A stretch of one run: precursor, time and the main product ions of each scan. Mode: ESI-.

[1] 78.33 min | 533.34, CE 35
Mid: 272.97, 289.28, 321.18, 398.92, 443.02, 447.54, 459.21, 465.26, 469.37, 489.21, 498.10, 517.94
High: 487.14, 515.83

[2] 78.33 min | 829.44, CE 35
Mid: 329.35, 340.48, 341.25, 357.27, 469.67, 484.36, 486.33, 766.45, 781.12
High: 487.65, 667.44, 783.01, 802.69

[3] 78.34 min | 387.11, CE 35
Low: 130.79, 161.13, 291.08, 309.38, 326.92, 342.95, 344.41, 359.34, 371.44, 372.60
Mid: 325.36, 368.77, 369.46
High: 341.07

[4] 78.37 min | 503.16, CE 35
Mid: 178.86, 221.07, 262.80, 280.87, 341.06, 382.93, 413.29, 442.96, 457.15, 458.65, 459.49
High: 160.94, 323.14, 484.97

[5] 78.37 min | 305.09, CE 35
Low: 276.11
Mid: 112.96, 114.97, 124.92, 127.02, 160.98, 178.97, 215.09, 245.12, 261.15, 275.07, 286.30
High: 143.01, 287.08

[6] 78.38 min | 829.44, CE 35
Mid: 391.41, 733.82, 784.32, 785.18, 793.79
High: 341.07, 487.41, 551.23, 556.60, 602.29, 743.19, 744.96, 766.96, 810.63

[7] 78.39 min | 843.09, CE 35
Mid: 679.30, 746.69, 754.93, 762.55
High: 426.92, 512.26, 540.61, 798.87, 799.75

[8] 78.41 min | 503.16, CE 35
Mid: 161.02, 262.93, 277.33, 281.24, 431.45, 443.06, 458.55, 459.31
High: 178.91, 323.11, 341.01, 383.35, 457.24, 485.47

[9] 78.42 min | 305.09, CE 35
Mid: 124.97, 166.80, 178.97, 197.08, 259.21, 263.16
High: 126.99, 143.04, 161.04, 174.96, 215.04, 261.21, 286.37, 287.29

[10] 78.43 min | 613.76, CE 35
Mid: 578.08, 590.46, 593.86, 594.79
High: 222.17, 295.02, 452.47, 468.33, 533.41, 541.29, 545.25, 567.15, 586.83, 595.39

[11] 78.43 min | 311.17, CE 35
Low: 113.13, 170.15, 197.14, 225.13, 239.22, 247.34, 266.57, 292.27
Mid: 184.06, 249.17, 267.26, 311.32
High: 182.98, 293.24

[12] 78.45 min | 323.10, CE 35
Low: 124.96, 178.31, 293.18
Mid: 100.99, 112.95, 142.97, 178.96, 203.10, 221.07, 235.09, 279.28
High: 160.93, 233.06, 305.14

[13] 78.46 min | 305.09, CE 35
Mid: 96.95, 127.04, 215.01, 232.91, 245.26, 259.07, 263.20, 274.94, 277.14, 286.34
High: 142.95, 161.07, 179.05, 287.15

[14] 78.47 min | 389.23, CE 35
Mid: 233.15, 261.29, 315.23, 329.36, 343.15, 345.46, 353.40, 370.75, 372.32
High: 247.16, 275.11, 289.29, 303.30, 371.41

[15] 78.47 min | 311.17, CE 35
Low: 169.92, 198.10, 239.21, 247.26, 249.33, 251.43, 265.03
Mid: 184.05, 197.03, 267.26, 311.28
High: 183.05, 293.28

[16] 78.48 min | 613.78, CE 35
Mid: 249.92, 257.02, 269.05, 291.52, 293.11, 450.35, 507.36, 509.30, 546.11, 598.24
High: 556.28, 569.33, 584.42, 596.43

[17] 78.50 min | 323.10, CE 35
Low: 124.93, 275.08, 293.15
Mid: 100.93, 112.88, 142.99, 179.08, 203.04, 221.12, 235.13, 279.36
High: 160.97, 233.08, 305.17

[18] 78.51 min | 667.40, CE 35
Low: 325.38, 649.15
High: 487.55

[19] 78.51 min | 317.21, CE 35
High: 299.23

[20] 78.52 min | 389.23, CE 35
Low: 373.73
Mid: 185.20, 205.23, 219.08, 233.32, 261.21, 303.32, 329.37, 345.25, 372.40
High: 247.20, 275.17, 289.25, 371.33

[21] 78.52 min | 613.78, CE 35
Mid: 371.17, 525.05, 525.67, 551.53
High: 217.00, 271.42, 300.83, 325.30, 365.56, 478.52, 552.28, 577.74, 583.34, 595.96

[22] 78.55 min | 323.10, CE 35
Low: 131.00, 275.07, 293.20
Mid: 100.93, 112.98, 142.95, 179.11, 203.07, 221.05, 235.14, 279.28
High: 161.05, 232.99, 305.10

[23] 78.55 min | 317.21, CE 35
Low: 301.23
High: 299.25

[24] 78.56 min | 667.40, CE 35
Low: 321.21, 325.22
High: 487.50

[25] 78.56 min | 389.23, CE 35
Mid: 173.13, 190.99, 205.25, 219.14, 247.08, 315.30, 329.34, 345.35, 370.55
High: 233.14, 275.29, 289.23, 303.18, 371.35

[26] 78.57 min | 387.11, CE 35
Low: 160.93, 179.00, 262.89, 265.30, 281.26, 293.36, 308.36, 313.37, 343.06, 359.32, 368.07, 371.08
Mid: 369.30
High: 341.07

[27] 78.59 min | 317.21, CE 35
Low: 301.26
High: 299.25

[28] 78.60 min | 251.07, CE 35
Low: 100.98, 142.85, 172.91, 195.27, 222.38, 223.17
Mid: 88.94, 130.93, 161.04, 206.40, 207.26, 236.00
High: 233.26, 251.11

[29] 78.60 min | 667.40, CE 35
Low: 325.34, 341.06, 366.49, 579.08, 605.57, 607.76, 649.33
High: 487.50

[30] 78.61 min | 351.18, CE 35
Low: 263.33, 279.31, 333.24
Mid: 305.08, 307.25
High: 289.23

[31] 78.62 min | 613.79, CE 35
Mid: 277.49, 281.05, 321.33, 497.05, 518.56, 530.27, 555.11, 566.80, 573.18, 577.11
High: 458.10, 485.37, 585.83, 595.33

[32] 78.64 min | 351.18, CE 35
Low: 263.22, 279.27, 333.36
Mid: 305.10, 307.28
High: 289.17

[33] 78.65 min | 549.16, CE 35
Low: 386.91, 409.97, 467.04, 488.30, 490.45, 501.14, 506.03, 531.17, 540.30
Mid: 306.22, 472.75, 489.47, 507.14
High: 503.21

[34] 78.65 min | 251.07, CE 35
Low: 112.94, 179.13, 182.76, 195.17, 203.35, 204.88, 208.06, 222.17
Mid: 161.17, 207.15, 209.26, 223.21
High: 233.16, 251.15

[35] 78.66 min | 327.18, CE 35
Low: 239.15, 255.17, 308.81
Mid: 309.46
High: 265.20, 283.31

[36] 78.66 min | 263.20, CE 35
Low: 100.81, 119.07, 125.07, 134.99, 153.00, 177.10, 202.91, 205.16
Mid: 245.13
High: 219.19

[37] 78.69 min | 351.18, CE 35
Low: 263.27, 305.10
Mid: 307.20
High: 289.26

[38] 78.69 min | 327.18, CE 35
Low: 239.31, 255.23, 309.27
Mid: 283.26
High: 265.29

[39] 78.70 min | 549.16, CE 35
Low: 290.23, 458.78, 491.42, 505.55, 506.40, 516.38
Mid: 502.51, 531.21
High: 503.29

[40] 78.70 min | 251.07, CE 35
Low: 86.87, 88.91, 142.88, 222.03, 224.28
Mid: 130.93, 179.04, 181.07, 207.22, 208.09, 209.16, 223.13
High: 233.15, 251.18

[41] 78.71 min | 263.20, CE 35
Low: 101.01, 165.18, 179.00
Mid: 245.14
High: 219.24

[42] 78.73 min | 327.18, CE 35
Low: 239.21, 255.31, 309.29
Mid: 283.26
High: 265.23

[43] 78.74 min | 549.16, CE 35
Low: 322.88, 377.29, 479.09, 490.79, 500.82, 504.55, 511.24
Mid: 389.43, 512.80, 531.29
High: 503.31

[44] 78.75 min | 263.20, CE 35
Low: 100.95, 113.12, 200.95, 243.05
Mid: 245.31
High: 219.18

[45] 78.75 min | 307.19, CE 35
Low: 219.18, 289.16
High: 263.20

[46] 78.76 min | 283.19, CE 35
Low: 265.14
High: 239.29

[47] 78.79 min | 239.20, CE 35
Low: 84.67, 164.99, 167.16, 177.14, 209.03, 223.16
Mid: 211.06
High: 195.08, 221.17

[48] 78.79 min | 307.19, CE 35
Low: 219.31, 289.04
High: 263.20

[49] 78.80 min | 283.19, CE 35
High: 239.21

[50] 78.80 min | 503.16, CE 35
Mid: 280.91, 397.13, 430.97, 459.05, 467.39
High: 161.06, 179.03, 221.14, 277.23, 323.15, 341.21, 457.85, 484.51, 485.30

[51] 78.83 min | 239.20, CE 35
Low: 82.88, 177.20, 183.24, 208.94
Mid: 211.19
High: 195.10, 221.12

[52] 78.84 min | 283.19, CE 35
High: 239.19

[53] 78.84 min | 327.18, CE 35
Low: 240.29, 256.28, 265.35, 283.54
Mid: 284.20
High: 266.19

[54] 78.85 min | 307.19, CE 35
Low: 219.33, 289.13
High: 263.28

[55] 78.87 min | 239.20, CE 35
Low: 181.22, 183.29, 211.17
High: 195.11, 221.23

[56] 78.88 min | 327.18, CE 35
Low: 240.31, 256.26
Mid: 265.32, 284.19
High: 266.21

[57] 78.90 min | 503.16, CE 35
Mid: 160.90, 178.86, 221.05, 262.82, 277.36, 280.99, 341.30, 439.39, 457.48, 458.88, 485.38, 486.54
High: 323.11, 389.45

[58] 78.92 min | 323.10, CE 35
Low: 118.91, 124.90, 235.20, 275.08
Mid: 100.99, 112.92, 143.01, 179.01, 202.97, 221.10, 279.17
High: 160.93, 233.02, 305.15

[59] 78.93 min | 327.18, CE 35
Low: 240.40, 256.24, 283.35, 309.39
Mid: 265.36, 284.17
High: 266.22

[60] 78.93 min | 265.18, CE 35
Mid: 123.91
High: 221.28

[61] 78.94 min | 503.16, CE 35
Mid: 160.98, 179.10, 221.15, 277.22, 281.14, 301.14, 341.31, 383.38, 430.83, 457.54
High: 323.13, 389.34, 459.21, 485.22

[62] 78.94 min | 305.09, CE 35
Mid: 100.90, 113.00, 154.97, 158.91, 197.09, 245.01, 258.36, 275.13
High: 126.84, 143.11, 160.95, 215.12, 286.36, 287.23

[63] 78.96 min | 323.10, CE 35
Low: 125.04, 130.85, 203.08, 235.06, 275.18, 279.25
Mid: 100.94, 112.98, 142.91, 179.04, 221.13
High: 160.97, 233.13, 305.10

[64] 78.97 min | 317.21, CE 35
High: 299.25

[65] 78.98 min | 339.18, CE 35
Low: 183.04, 251.27, 267.33, 323.18
Mid: 295.19, 321.22
High: 277.30

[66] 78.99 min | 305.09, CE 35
Mid: 101.00, 112.91, 125.04, 126.99, 160.95, 215.01, 233.21, 257.16, 275.06, 277.23
High: 143.05, 261.14, 286.24, 287.06

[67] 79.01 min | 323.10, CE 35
Low: 118.92, 124.89, 167.08, 274.92, 279.19
Mid: 100.89, 112.99, 143.00, 179.02, 202.99, 221.13
High: 160.99, 233.10, 305.18

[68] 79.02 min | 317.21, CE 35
High: 299.26

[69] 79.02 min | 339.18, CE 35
Low: 183.01, 251.28, 267.32
Mid: 295.25, 321.28
High: 277.21

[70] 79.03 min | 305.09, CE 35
Mid: 112.91, 125.01, 142.35, 161.04, 185.09, 215.03, 245.24, 259.13, 261.17, 275.10, 277.17
High: 143.07, 286.27, 287.07

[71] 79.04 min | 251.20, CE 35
Low: 83.05, 86.79, 88.90, 125.08, 154.98, 179.15, 191.31
Mid: 113.07, 160.97, 207.02, 209.11, 223.16
High: 233.19, 251.16

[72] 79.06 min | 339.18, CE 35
Low: 183.07, 251.21, 267.32, 323.29
Mid: 295.21, 321.24
High: 277.22

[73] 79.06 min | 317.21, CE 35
High: 299.26

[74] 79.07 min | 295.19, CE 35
Low: 277.17
High: 251.27

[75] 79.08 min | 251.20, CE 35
Low: 112.88, 160.76, 181.09, 190.86, 208.21, 221.10, 235.23
Mid: 88.85, 179.04, 207.20, 209.36, 223.16
High: 233.22, 251.18

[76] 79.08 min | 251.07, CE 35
Low: 88.89, 99.07, 100.74, 112.86, 144.85, 191.12, 194.96, 208.07, 209.35, 223.23
Mid: 178.81, 207.16
High: 233.21, 251.12

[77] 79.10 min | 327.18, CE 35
Low: 239.23, 255.34, 309.22
Mid: 283.21
High: 265.20

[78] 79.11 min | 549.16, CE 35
Low: 310.05, 335.26, 349.70, 395.48, 427.14, 448.37, 458.38, 504.35, 533.21, 539.82
Mid: 485.29, 505.62, 531.40
High: 503.26

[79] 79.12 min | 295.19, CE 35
Low: 277.24
High: 251.18

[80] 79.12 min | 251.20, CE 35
Low: 124.94, 143.05, 173.11, 180.11, 190.86, 195.22, 223.01
Mid: 100.88, 112.97, 179.06, 207.11, 209.29
High: 233.31, 251.10

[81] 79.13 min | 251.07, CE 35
Low: 112.88, 146.09, 154.94, 190.95, 195.16, 215.18, 222.12, 223.41, 234.94
Mid: 131.01, 207.12, 209.18
High: 233.26, 251.11

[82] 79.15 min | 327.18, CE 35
Low: 255.21, 309.34
Mid: 239.22, 283.16
High: 265.18

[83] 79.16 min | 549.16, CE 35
Low: 327.04, 363.25, 383.32, 475.32, 488.95, 502.05, 511.41, 512.40, 517.49, 545.28
Mid: 505.51, 530.73, 531.44
High: 503.23

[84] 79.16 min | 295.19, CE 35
Low: 277.29
High: 251.24

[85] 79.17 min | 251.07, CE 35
Low: 96.94, 131.04, 149.05, 179.09, 181.12, 195.11, 222.20, 223.14, 231.47
Mid: 161.03, 207.08, 209.19
High: 233.18, 251.09

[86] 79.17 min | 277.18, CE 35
Low: 95.03, 124.01, 205.16, 259.20
Mid: 124.99
High: 233.19

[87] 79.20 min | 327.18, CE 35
Low: 239.24, 255.29, 309.27
High: 265.20, 283.17

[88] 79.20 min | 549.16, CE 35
Low: 296.90, 369.01, 377.16, 383.50, 447.48, 460.41, 476.88, 481.35, 489.42, 491.35, 506.11, 513.16, 531.18
High: 503.26

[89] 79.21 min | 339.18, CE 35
Low: 183.95, 252.24, 277.24, 295.20
Mid: 182.98, 296.24, 321.36, 322.29
High: 278.28

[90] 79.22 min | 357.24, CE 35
Low: 285.14, 313.35, 323.30, 329.43
Mid: 341.42
High: 339.34

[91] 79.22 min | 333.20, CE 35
Mid: 124.95, 163.30, 175.13, 203.34, 246.22, 253.13, 259.10, 261.24, 305.87
High: 271.24, 287.11, 289.26, 305.20, 315.24

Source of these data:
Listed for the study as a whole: food metagenome, blank sample
Instrument: LTQ-FT (Thermo Fisher Scientific)
This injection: organism: food metagenome; food: Honey
Dataset: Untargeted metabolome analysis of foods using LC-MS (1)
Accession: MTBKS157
